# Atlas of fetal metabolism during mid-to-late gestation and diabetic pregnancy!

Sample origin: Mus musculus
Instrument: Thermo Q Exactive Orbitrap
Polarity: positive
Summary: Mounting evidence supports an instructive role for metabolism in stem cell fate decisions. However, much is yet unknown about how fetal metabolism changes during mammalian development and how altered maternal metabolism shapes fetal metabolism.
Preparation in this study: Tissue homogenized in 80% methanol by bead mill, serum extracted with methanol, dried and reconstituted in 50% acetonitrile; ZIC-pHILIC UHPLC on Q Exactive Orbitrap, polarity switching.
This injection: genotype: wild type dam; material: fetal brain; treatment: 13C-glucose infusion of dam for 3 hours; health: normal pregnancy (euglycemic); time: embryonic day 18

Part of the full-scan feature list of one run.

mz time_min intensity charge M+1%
714.723 11.47 9.4e3 - -
134.081 11.47 8.1e3 - -
331.001 11.47 6.1e3 - -
341.002 11.52 1.2e5 - -
358.028 11.52 9.8e4 - -
100.112 11.52 7.7e4 - -
362.983 11.52 6.6e4 - -
185.128 11.52 2.9e4 - -
384.965 11.52 2.1e4 - -
406.144 11.52 1.6e4 - -
232.164 11.52 8.5e3 - -
111.117 11.52 6.1e3 - -
357.248 11.59 1.4e5 1 17
598.065 11.59 8.6e4 1 25
603.022 11.59 2.5e4 - -
212.135 11.59 2.3e4 - -
405.008 11.59 1.7e4 - -
161.120 11.59 1.6e4 - -
422.034 11.59 9.3e3 - -
290.033 11.59 9.2e3 - -
244.032 11.59 8.9e3 - -
181.122 11.59 7.2e3 - -
231.143 11.59 6.8e3 - -
144.101 11.64 4.0e4 - -
179.128 11.64 3.0e4 - -
499.078 11.64 1.6e4 - -
158.921 11.64 1.3e4 - -
182.023 11.64 1.0e4 - -
157.028 11.64 9.6e3 - -
277.198 11.64 8.7e3 - -
161.181 11.64 7.7e3 - -
91.054 11.64 6.5e3 - -
214.179 11.64 6.2e3 - -
372.214 11.70 1.2e5 1 17
523.996 11.70 1.1e5 1 13
183.110 11.70 6.6e4 - -
212.057 11.70 4.9e4 - -
563.975 11.70 3.6e4 1 23
162.125 11.70 2.5e4 - -
205.092 11.70 2.4e4 - -
